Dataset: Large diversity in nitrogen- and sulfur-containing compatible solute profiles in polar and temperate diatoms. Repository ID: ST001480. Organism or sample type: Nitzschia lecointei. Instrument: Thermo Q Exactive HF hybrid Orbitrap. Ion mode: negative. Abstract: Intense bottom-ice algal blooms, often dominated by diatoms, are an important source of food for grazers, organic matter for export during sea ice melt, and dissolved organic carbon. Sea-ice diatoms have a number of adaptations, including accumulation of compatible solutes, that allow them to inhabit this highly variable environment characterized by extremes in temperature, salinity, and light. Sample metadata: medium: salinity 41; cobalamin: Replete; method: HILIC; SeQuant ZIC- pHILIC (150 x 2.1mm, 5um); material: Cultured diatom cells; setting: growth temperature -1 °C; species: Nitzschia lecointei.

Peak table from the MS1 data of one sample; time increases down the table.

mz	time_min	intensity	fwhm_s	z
214.080	4.66	2.3e5	25	-
61.011	4.66	1.6e5	11	-
167.057	4.66	1.3e5	6	-
128.034	4.71	1.8e5	45	-
64.000	4.71	1.6e5	17	-
309.113	4.71	1.0e5	13	-
100.985	4.72	1.7e5	40	-
277.145	4.72	1.2e5	19	-
293.176	4.74	9.0e4	11	-
169.098	4.76	9.3e4	12	-
105.045	4.77	6.3e5	4	-
68.013	4.77	5.7e5	7	-
82.029	4.77	4.7e5	8	-
81.045	4.77	4.3e5	9	-
150.066	4.77	3.6e5	11	-
61.027	4.79	3.2e5	10	-
194.905	4.79	2.2e5	61	-
96.976	4.82	2.7e5	138	-
227.469	4.82	2.0e5	88	-
165.019	4.82	1.7e5	71	-
61.005	4.85	2.0e5	4	-
137.940	4.85	1.2e5	20	-
129.055	4.85	1.1e5	11	-
61.027	4.86	3.2e5	19	-
61.002	4.88	6.1e5	18	-
120.056	4.88	5.3e5	13	-
136.051	4.88	3.7e5	14	-
148.051	4.88	3.2e5	6	-
123.055	4.88	3.1e5	7	-
130.040	4.88	3.0e5	7	-
157.051	4.88	2.1e5	6	-
110.035	4.88	1.8e5	18	-
101.023	4.90	1.4e5	117	-
107.024	4.90	1.3e5	12	-
114.935	4.93	5.3e5	5	-
93.000	4.93	2.9e5	14	-
311.169	4.94	2.0e5	209	-
114.019	4.94	1.4e5	7	-
61.115	4.99	5.6e5	23	-
60.957	5.00	3.3e5	38	-
64.000	5.00	1.6e5	6	-
125.023	5.00	1.1e5	24	-
138.066	5.02	1.2e5	6	-
114.935	5.04	6.1e5	8	-
120.056	5.05	6.8e5	4	-
130.040	5.05	5.7e5	6	-
121.051	5.05	5.5e5	7	-
105.045	5.05	4.9e5	7	-
133.051	5.05	3.3e5	13	-
157.051	5.05	2.7e5	8	-
163.062	5.05	2.6e5	9	-
159.067	5.05	2.5e5	7	-
148.051	5.05	1.7e5	7	-
80.011	5.05	1.2e5	15	-
277.145	5.07	1.3e5	8	-
199.170	5.08	1.9e5	173	-
117.928	5.10	1.6e5	28	-
168.050	5.13	9.9e4	12	-
61.017	5.14	6.6e5	12	-
261.097	5.16	4.2e5	29	-
61.027	5.16	2.6e5	11	-
172.957	5.16	2.3e5	60	-
293.176	5.16	1.1e5	14	-
283.637	5.16	9.1e4	8	-
61.004	5.17	2.8e5	10	-
129.055	5.17	1.8e5	20	-
141.001	5.17	1.8e5	69	-
93.000	5.19	1.2e5	4	-
167.057	5.19	1.0e5	7	-
111.055	5.22	1.1e5	12	-
429.108	5.30	9.1e4	9	-
235.121	5.34	9.4e4	8	-
114.935	5.36	5.5e5	15	-
227.465	5.41	1.5e5	6	-
80.011	5.41	9.1e4	7	-
92.024	5.42	7.3e5	4	-
132.056	5.42	7.3e5	4	-
145.051	5.42	5.4e5	5	-
133.051	5.42	5.2e5	6	-
148.051	5.42	4.4e5	5	-
136.051	5.42	4.3e5	5	-
121.051	5.42	4.2e5	5	-
120.056	5.42	4.2e5	6	-
68.013	5.42	3.9e5	6	-
105.045	5.42	3.9e5	5	-
110.035	5.42	3.8e5	3	-
147.067	5.42	3.5e5	5	-
157.051	5.42	3.3e5	6	-
118.040	5.42	3.1e5	7	-
150.066	5.42	3.0e5	5	-
163.062	5.42	2.9e5	7	-
130.040	5.42	2.9e5	6	-
95.024	5.42	2.7e5	7	-
159.067	5.42	2.6e5	7	-
134.035	5.42	2.5e5	7	-
131.035	5.42	2.5e5	4	-
175.062	5.42	2.4e5	3	-
107.024	5.42	2.4e5	7	-
124.051	5.42	2.2e5	9	-
186.078	5.42	2.2e5	7	-
